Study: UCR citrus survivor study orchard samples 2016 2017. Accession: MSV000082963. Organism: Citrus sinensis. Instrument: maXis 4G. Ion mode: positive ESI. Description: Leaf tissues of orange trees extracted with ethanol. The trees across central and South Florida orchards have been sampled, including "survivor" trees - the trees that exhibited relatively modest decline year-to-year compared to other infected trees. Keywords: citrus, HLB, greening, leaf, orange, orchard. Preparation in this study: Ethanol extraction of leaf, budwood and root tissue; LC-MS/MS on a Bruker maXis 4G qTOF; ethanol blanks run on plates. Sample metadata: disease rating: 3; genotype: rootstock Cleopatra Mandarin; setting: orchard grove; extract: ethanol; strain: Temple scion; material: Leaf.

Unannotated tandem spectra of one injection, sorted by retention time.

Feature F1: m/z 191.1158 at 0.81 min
160.0737;1000, 191.1185;287, 148.0740;174, 161.0769;163, 177.0404;102, 131.0369;94, 167.0324;86, 160.0418;77, 140.0726;72, 167.9678;72, 124.9760;52, 125.9897;50, 115.0521;44

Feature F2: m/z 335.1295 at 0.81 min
335.1315;1000, 333.1111;176, 172.0945;94, 130.0525;92, 190.0045;89, 323.0164;82, 255.0059;68, 329.6982;68, 173.0725;65, 163.0079;63, 257.8248;63, 279.9805;63, 145.0487;60, 185.0719;60, 189.0400;60, 218.9813;60, 205.0521;58, 154.0853;56

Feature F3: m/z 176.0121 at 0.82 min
156.9799;1000, 153.9767;844, 118.9420;733, 134.9935;622, 145.0261;622, 122.1012;600, 159.0537;600, 132.0345;578, 134.0196;578, 150.0098;555, 156.9589;555, 138.9494;511, 129.0594;489, 139.9524;378, 117.0329;333, 116.9739;267

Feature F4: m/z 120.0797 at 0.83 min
120.0784;1000, 78.9841;94, 118.0647;77, 102.9686;70, 96.9958;40

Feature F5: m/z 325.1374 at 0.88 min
325.1397;1000, 145.0745;292, 323.1183;151, 163.0490;65, 163.0807;64, 146.0724;61, 164.0865;61, 302.0664;61, 284.0387;52, 145.0438;49, 237.0769;47, 261.0697;47, 157.0621;46, 248.9482;46, 278.0240;46, 142.0994;44, 268.0644;44, 123.0518;41

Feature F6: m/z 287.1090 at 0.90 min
287.1104;1000, 156.0652;302, 157.0643;133, 113.0581;112, 106.0683;101, 201.9733;97, 263.9052;97, 275.0694;97, 127.9946;94, 227.0615;94, 139.0184;90, 221.1830;90, 240.0263;90, 285.2672;90, 248.9907;83, 152.0444;79, 189.0148;79, 162.0536;76

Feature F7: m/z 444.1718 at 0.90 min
444.1664;1000, 136.0612;730, 85.0270;169, 346.9854;137, 249.0466;133, 349.0638;122, 218.9389;119, 355.0801;119, 197.9478;115, 276.9887;112, 110.0364;101, 142.9458;101, 219.0476;101, 361.4395;101, 434.8365;101, 99.0442;97, 230.0746;97, 127.0395;94

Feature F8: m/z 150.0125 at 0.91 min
150.0137;1000, 122.0187;527, 146.0270;459, 115.9747;405, 131.9933;405, 84.9615;338, 104.0072;324, 110.0059;324, 128.0207;311

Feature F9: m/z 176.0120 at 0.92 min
156.9605;1000, 150.0085;898, 125.0038;644, 158.0056;525, 161.0237;509, 115.0334;475, 99.0412;339, 159.0631;254, 134.9840;237

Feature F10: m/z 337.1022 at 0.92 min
337.0997;1000, 198.0758;224, 285.8912;212, 335.1425;212, 190.0394;170, 262.1170;151, 233.1583;125, 147.1151;117, 156.0101;117, 250.0529;117, 302.1226;114, 245.0423;106, 285.0593;102, 235.0678;99, 324.0802;99, 214.0094;95, 271.0379;95, 174.1006;91

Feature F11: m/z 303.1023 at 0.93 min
303.1032;1000, 259.0947;155, 301.1251;100, 259.0560;65, 182.0808;61, 126.0609;51, 211.0565;49, 301.0721;48, 184.0640;47, 193.0465;42, 236.0719;42, 127.0824;41, 245.0316;41, 276.0216;37, 156.0628;33, 260.0980;32, 288.0752;32, 301.0359;32

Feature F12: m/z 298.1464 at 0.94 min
119.0683;1000, 101.0578;643, 145.0462;150, 135.0832;92, 179.0742;89, 120.0775;81, 151.0359;73, 234.9967;71, 258.0874;71, 147.0446;68, 164.9845;68, 268.0176;68, 86.9882;66, 164.0638;66, 177.0350;66, 216.9825;66, 249.0553;66, 105.0304;60

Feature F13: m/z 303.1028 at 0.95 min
303.1020;1000, 301.1246;276, 259.0956;209, 141.0527;45, 156.0648;43, 247.0567;40, 124.0785;34, 182.0946;34, 200.9893;33, 285.1088;33, 250.9252;32, 301.0142;32, 115.9299;31, 165.0439;30, 154.0417;29, 235.0518;29, 256.9665;29, 130.0645;27

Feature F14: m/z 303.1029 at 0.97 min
303.1034;1000, 301.1228;416, 259.0972;105, 156.0633;73, 184.0582;48, 245.1172;46, 258.2084;42, 226.0661;39, 252.0438;33, 131.0453;32, 209.0377;32, 133.0116;31, 273.0358;31, 301.0668;30, 281.0357;29, 216.0384;27, 145.0464;26, 157.0670;26

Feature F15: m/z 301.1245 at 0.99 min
301.1240;1000, 259.0890;267, 194.0050;146, 263.0230;128, 218.0791;125, 127.0374;122, 137.0234;122, 239.1059;122, 101.0214;115, 119.0718;115, 251.0105;115, 289.9320;111, 135.9943;108, 145.0309;108, 258.9511;104, 228.9432;101, 228.9761;94, 164.0344;90

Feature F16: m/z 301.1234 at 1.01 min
301.1203;1000, 259.0954;267, 241.0543;143, 246.0462;143, 222.0162;138, 255.1272;114, 247.2088;109, 263.9001;109, 242.0245;105, 175.0374;100, 194.9050;95, 230.9257;95, 247.1144;95, 209.0805;86, 259.0112;86, 209.0457;76, 273.0241;76, 283.0795;76

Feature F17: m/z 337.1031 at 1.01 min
337.0999;1000, 155.0344;228, 199.0969;201, 294.9169;201, 332.9363;196, 101.0576;174, 157.0475;174, 301.1463;174, 130.0490;168, 175.1024;168, 221.0354;168, 95.0828;141, 128.1096;141, 95.0615;136, 201.0116;136, 295.0692;136, 314.9247;130, 177.1319;125

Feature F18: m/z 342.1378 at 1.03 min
249.0593;1000, 145.0491;893, 127.0371;816, 231.0479;682, 307.1035;609, 289.0877;402, 295.0689;253, 85.0245;249, 187.0353;234, 340.0305;207, 263.0493;188, 109.0270;180, 280.0815;161, 191.0376;157, 204.9978;138, 220.0531;134, 151.0340;130, 178.0450;130

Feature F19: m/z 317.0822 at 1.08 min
315.0662;1000, 317.0849;938, 195.0657;689, 149.0600;459, 233.0222;395, 155.0316;347, 153.0530;336, 137.0220;157, 122.0220;137, 138.0533;137, 315.1088;115, 210.0863;92, 221.1004;90, 275.0568;90, 154.0873;87, 124.0723;84, 253.1321;84, 148.1203;78

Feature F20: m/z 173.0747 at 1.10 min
127.0692;1000, 150.0719;417, 125.9850;47, 127.0458;45, 150.0132;42, 171.0848;39, 166.0794;33, 122.0208;32, 143.9944;31, 165.0694;29, 128.0754;27, 120.9782;27, 138.0255;27, 170.0238;22, 104.0556;21, 154.9365;21, 136.0748;20, 144.1069;20

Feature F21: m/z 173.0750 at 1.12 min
127.0705;1000, 150.0713;685, 162.0049;165, 150.0152;102, 138.0403;81, 116.0726;71, 167.0791;66, 161.0469;64, 102.9673;59, 125.9868;53, 152.0621;53, 173.0730;53, 128.0157;51, 132.0005;51, 164.0602;46, 105.0554;36, 140.0546;36

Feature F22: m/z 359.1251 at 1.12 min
238.1067;1000, 147.0435;382, 105.0325;256, 137.0589;235, 359.1254;195, 239.1123;147, 163.0739;125, 133.0253;98, 148.0450;78, 219.0665;73, 257.1578;73, 119.0506;68, 118.9747;66, 357.1185;66, 192.0453;54, 200.0945;54, 181.0494;52, 195.0674;51

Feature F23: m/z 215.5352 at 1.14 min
105.0335;1000, 177.0043;173, 124.0752;148, 134.9995;122, 96.0385;114, 174.9903;103, 179.1048;103, 121.0695;100, 171.0232;100, 169.0032;96, 170.0526;89, 98.9643;85, 95.0469;81, 196.0562;81, 128.0681;78, 114.9667;74, 190.9854;74, 198.0819;74

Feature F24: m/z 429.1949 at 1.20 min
150.0910;1000, 127.0372;641, 412.1949;548, 427.2004;543, 177.0541;480, 245.0997;403, 154.0470;262, 164.0717;252, 263.1150;243, 219.0164;219, 135.0669;214, 265.1609;204, 393.1614;199, 205.0631;184, 239.0166;180, 316.1657;180, 394.1616;180, 151.0765;175

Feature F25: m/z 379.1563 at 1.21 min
379.1572;1000, 151.0390;163, 233.1507;123, 129.0533;87, 280.0038;74, 201.1113;68, 248.0441;68, 377.1150;67, 147.0359;63, 360.2438;57, 149.0990;56, 243.0474;56, 249.0196;56, 105.9691;54, 377.1780;54, 173.0620;53, 300.0613;53, 140.1049;47

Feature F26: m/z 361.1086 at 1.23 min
361.1102;1000, 317.1200;135, 278.1075;122, 359.0938;85, 227.0515;64, 137.0941;46, 141.0554;46, 85.0264;45, 149.0255;45, 304.0897;44, 350.1037;44, 138.0298;42, 129.0979;41, 216.0283;41, 310.1104;41, 327.0443;41, 286.9638;40, 359.1537;40

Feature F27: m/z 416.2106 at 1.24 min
245.1014;1000, 119.0682;901, 101.0572;760, 399.1782;583, 263.1096;516, 381.1765;431, 227.0895;367, 414.1231;300, 414.1718;261, 219.1198;258, 145.0495;251, 305.1287;187, 363.1663;177, 345.1292;163, 127.0375;148, 201.1179;148, 83.0472;145, 253.1668;145

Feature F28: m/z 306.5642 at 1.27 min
295.0553;1000, 190.9861;201, 304.0589;193, 98.9752;181, 198.0277;178, 286.0448;176, 285.0072;173, 296.0587;153, 177.0050;148, 271.0561;130, 295.9433;127, 153.0538;125, 142.0186;122, 125.0965;117, 195.0694;115, 174.9647;109, 158.9986;102, 264.0548;94

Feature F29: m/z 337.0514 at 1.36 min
337.0518;1000, 176.0697;185, 105.0346;102, 147.0438;94, 157.0816;92, 159.0990;77, 127.0372;65, 139.0746;65, 306.1250;64, 335.1116;60, 140.0708;53, 249.0995;51, 319.0671;49, 317.1518;48, 83.0120;47, 93.0627;45, 130.0207;45, 148.0451;44

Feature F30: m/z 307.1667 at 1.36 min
307.1681;1000, 243.1686;564, 215.1370;525, 84.0803;365, 83.0489;171, 137.0610;151, 274.0656;151, 289.1071;139, 285.0150;119, 83.0353;89, 216.1507;84, 174.9688;82, 260.1034;78, 197.0882;73, 246.0564;73, 280.0149;71, 267.0645;68, 291.1262;68

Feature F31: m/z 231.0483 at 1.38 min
127.0320;1000, 179.1436;823, 197.0992;666, 81.0325;647, 160.0474;647, 222.0762;608, 105.0122;549, 99.0427;529, 109.0251;529, 200.0433;471, 219.0124;471, 159.1141;451, 179.0237;451, 185.0491;451, 202.0569;451, 184.0758;412, 174.9932;372, 187.1241;372

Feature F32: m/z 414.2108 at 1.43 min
414.2116;1000, 136.0587;251, 412.1492;222, 121.0627;206, 152.1041;182, 174.0743;147, 412.0938;121, 396.2028;101, 130.0856;97, 127.0386;57, 187.0595;47, 245.1096;39, 255.0936;33, 149.0955;32, 357.0226;31, 132.0862;30, 397.2055;29, 85.0269;28

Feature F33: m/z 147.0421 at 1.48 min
147.0419;1000, 119.0482;286, 120.0826;105, 105.0333;100, 118.0370;82, 129.0897;50

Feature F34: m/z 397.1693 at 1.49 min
245.1036;1000, 145.0457;417, 85.0279;291, 177.0547;285, 101.0598;220, 83.0471;200, 97.0279;190, 109.0260;170, 127.0357;170, 119.0664;144, 117.0326;116, 105.0175;106, 353.0801;102, 335.1302;100, 381.1335;100, 120.0744;92, 210.0869;90, 135.0474;86

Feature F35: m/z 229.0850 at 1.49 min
229.0862;1000, 216.0262;174, 214.0601;115, 213.0534;85, 175.0366;83, 108.0484;74, 131.0472;71, 127.0365;64, 130.0751;58, 203.0227;58, 187.0472;53, 165.0871;52, 84.0822;47, 182.0849;47, 207.0771;47, 143.0152;45, 170.0176;44, 193.1532;42

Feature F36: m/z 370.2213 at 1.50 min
370.2218;1000, 130.0845;785, 177.0557;458, 145.0454;190, 145.0289;174, 149.0602;168, 127.0414;144, 249.0596;144, 167.0685;124, 315.1062;98, 239.0155;96, 105.0310;79, 327.1598;75, 328.0217;71, 159.0260;69, 323.1292;61, 231.0459;60, 308.2194;58

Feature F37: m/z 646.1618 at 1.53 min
297.0573;1000, 337.0514;536, 105.0320;393, 315.0705;350, 177.0533;341, 332.0984;260, 265.1546;118, 298.0625;115, 147.0252;82, 333.0984;77, 147.0417;66, 193.0370;66, 491.0753;63, 299.0659;53, 106.0351;51, 334.0409;46, 178.0570;46, 123.0426;44

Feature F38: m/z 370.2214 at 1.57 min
130.0857;1000, 177.0523;786, 370.2224;770, 145.0476;203, 153.1271;168, 178.0530;140, 368.1642;85, 171.1009;82, 105.0320;80, 167.0750;76, 179.0358;71, 183.1183;65, 250.0703;63, 209.0467;62, 281.0704;60, 309.0038;60, 147.0410;58, 228.0651;56

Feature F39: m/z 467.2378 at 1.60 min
467.2375;1000, 160.0748;266, 202.0831;244, 152.0664;213, 145.0477;201, 465.1923;198, 105.0333;156, 248.9889;147, 177.0573;142, 145.0790;136, 203.1157;122, 328.1388;122, 289.1131;119, 127.0352;116, 448.1238;116, 192.0614;113, 424.1511;113, 206.0451;105

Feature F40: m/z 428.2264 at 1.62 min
188.0897;1000, 428.2265;929, 105.0333;312, 128.0698;248, 426.1427;206, 142.0832;202, 426.1773;192, 367.1702;184, 163.0577;181, 310.0436;163, 124.0693;152, 391.1544;142, 149.0559;138, 272.1012;138, 357.0221;131, 129.9468;128, 143.1068;121, 344.0648;121

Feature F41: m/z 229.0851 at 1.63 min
229.0829;1000, 213.0529;104, 175.0379;97, 147.0405;62, 159.0445;50, 186.0670;47, 223.0762;47, 187.0391;46, 187.0712;43, 171.0156;42, 168.0877;38, 180.9556;37, 200.0433;37, 201.0326;37, 202.9843;32, 214.0624;32, 193.0600;31, 95.0820;30

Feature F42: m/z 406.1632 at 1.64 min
406.1626;1000, 259.1083;894, 162.0205;240, 177.0538;234, 145.0471;162, 277.1145;158, 313.1297;146, 130.0555;125, 137.0560;115, 156.0829;112, 156.0982;109, 123.0786;108, 243.1547;105, 331.1249;103, 116.0195;98, 144.0108;96, 207.1351;95, 226.0690;86

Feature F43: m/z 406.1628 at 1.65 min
177.0531;1000, 406.1640;773, 259.1092;486, 162.0205;240, 279.1330;178, 145.0263;125, 145.0480;117, 179.0469;108, 159.0820;106, 260.1118;102, 207.1372;95, 331.1343;93, 209.1168;88, 178.0582;82, 262.1066;77, 174.0931;77, 333.1396;73, 130.0516;59

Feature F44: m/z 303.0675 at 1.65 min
303.0662;1000, 285.0604;350, 259.0981;248, 281.0643;203, 163.0563;191, 101.0587;154, 274.0857;150, 177.0130;138, 201.9824;138, 125.0681;134, 146.0279;130, 75.0272;126, 242.1205;126, 224.9001;122, 261.0763;122, 247.1888;118, 263.8945;118, 83.0086;114

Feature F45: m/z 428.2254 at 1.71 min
188.0889;1000, 428.2225;714, 222.1082;694, 128.0702;612, 150.0737;546, 177.0571;460, 391.1558;276, 178.0518;247, 145.0263;217, 143.1068;214, 149.0574;214, 295.1104;211, 315.0614;181, 410.2074;181, 426.2038;178, 384.1695;155, 277.1047;148, 387.1273;145

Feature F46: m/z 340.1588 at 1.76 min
176.0694;1000, 105.0174;273, 249.0606;230, 231.0474;206, 127.0392;177, 145.0487;177, 340.1591;154, 85.0269;139, 177.0740;107, 305.1263;50, 134.0609;43, 159.0279;43, 250.9807;39, 176.0314;39, 338.1224;39, 99.0450;31, 97.0226;29, 280.0954;24

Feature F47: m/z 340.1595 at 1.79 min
176.0681;1000, 269.0037;137, 176.0240;129, 193.0501;126, 177.0551;118, 311.0742;101, 315.1548;101, 145.0273;98, 320.0787;98, 159.0270;95, 284.9883;92, 329.0540;87, 105.0232;84, 177.0803;84, 189.0529;84, 309.0727;84, 273.1160;81, 123.0597;78

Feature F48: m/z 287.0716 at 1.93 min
287.0700;1000, 253.0519;112, 214.0911;98, 267.1818;94, 225.0867;86, 259.7477;84, 267.1080;82, 173.0263;78, 170.0356;71, 256.0729;71, 211.8481;67, 245.0736;67, 123.0278;65, 145.0271;65, 263.9085;65, 85.0286;63, 149.0812;63, 213.0481;63

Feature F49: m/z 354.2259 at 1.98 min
130.0851;1000, 354.2265;597, 207.0651;331, 332.0630;238, 245.0362;116, 290.0560;102, 281.0498;98, 140.8703;95, 295.1766;89, 324.0653;89, 249.0609;88, 127.0355;86, 231.0502;86, 175.0395;79, 161.1322;77, 262.0184;75, 227.1006;65, 231.1242;65

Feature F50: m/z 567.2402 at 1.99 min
567.2407;1000, 481.2030;776, 227.1625;456, 259.1162;418, 439.1902;201, 191.1399;149, 243.1026;146, 302.1254;133, 228.1698;127, 564.2592;124, 209.1497;118, 565.2767;108, 121.0257;103, 482.1990;89, 564.2331;88, 389.2083;86, 565.2131;86, 483.2118;85

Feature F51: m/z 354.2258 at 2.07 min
130.0848;1000, 354.2287;596, 127.0395;131, 342.0508;91, 131.0900;74, 352.1422;72, 208.0539;66, 138.0885;63, 85.0283;54, 169.0829;51, 303.0476;51, 305.0911;51, 231.0497;50, 243.0696;50, 229.0519;48, 163.0370;47, 213.0539;47, 219.0294;45

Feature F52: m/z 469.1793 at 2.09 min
307.1304;1000, 191.0819;753, 207.1368;676, 222.1094;616, 467.1631;429, 325.1356;365, 147.1141;311, 287.2275;283, 451.1730;274, 93.0672;215, 121.1068;215, 140.0708;215, 237.0282;205, 133.0992;196, 256.0403;196, 289.1444;196, 455.2086;187, 127.0370;183

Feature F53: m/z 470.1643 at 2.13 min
222.1094;1000, 177.0539;480, 470.1655;260, 223.1122;139, 145.0268;116, 127.0381;87, 178.0549;87, 203.0468;61, 149.0934;48, 468.1470;42, 299.0379;38, 207.1311;36, 207.0980;36, 185.1126;32, 191.0739;32, 169.0588;30, 121.1030;27, 411.1654;27

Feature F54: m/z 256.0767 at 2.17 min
207.1369;1000, 256.0779;607, 219.0157;472, 244.9963;464, 191.0208;328, 189.1275;259, 147.1143;234, 158.9959;201, 173.0107;139, 177.0065;120, 201.0115;120, 237.0284;101, 220.9972;99, 119.0815;94, 208.1396;91, 239.1487;87, 184.9732;84, 195.0650;79

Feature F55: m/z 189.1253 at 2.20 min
189.1292;1000, 156.0940;190, 171.1176;141, 157.0916;116, 141.0727;103, 185.0530;74

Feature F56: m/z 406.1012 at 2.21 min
406.1022;1000, 85.0269;332, 145.0493;275, 228.0381;218, 344.0249;218, 139.1127;200, 228.1065;189, 395.0612;186, 121.0995;179, 334.0773;171, 227.1641;161, 143.1124;157, 252.0436;150, 377.0529;146, 134.0263;139, 362.1862;136, 159.0370;132, 125.0949;129

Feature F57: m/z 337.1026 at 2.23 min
337.1009;1000, 326.0643;514, 313.0702;213, 177.0547;178, 318.1063;174, 325.1179;174, 179.1023;162, 195.0252;162, 215.0816;142, 178.0557;138, 271.0748;138, 335.0971;138, 308.0977;134, 173.0133;130, 146.0536;126, 297.0267;126, 175.0290;123, 150.0567;119

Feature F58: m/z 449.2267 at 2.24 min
449.2265;1000, 160.0752;131, 165.0889;100, 147.0771;36, 434.1545;36, 127.0372;34, 197.1139;33, 181.0876;32, 149.0206;31, 146.0598;31, 345.1563;30, 123.1156;29, 121.1010;27, 387.1627;26, 83.0452;26, 161.0807;25, 167.1085;24, 233.1567;24

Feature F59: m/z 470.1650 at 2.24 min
207.1362;1000, 222.1102;798, 470.1650;654, 467.1484;377, 177.0522;369, 385.1447;293, 207.0653;264, 203.1849;243, 468.1553;227, 208.0630;190, 123.0764;188, 386.1464;167, 95.0821;151, 145.0517;122, 423.1614;122, 123.1177;103, 124.0828;95, 307.1026;95

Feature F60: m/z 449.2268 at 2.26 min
449.2278;1000, 165.0872;337, 345.1492;238, 119.0842;193, 183.1010;161, 269.1750;139, 167.1037;129, 160.0757;105, 433.5240;105, 105.0150;101, 149.0941;99, 93.0760;97, 117.0639;97, 242.1235;87, 397.0850;87, 165.1266;83, 161.0782;81, 205.1277;81
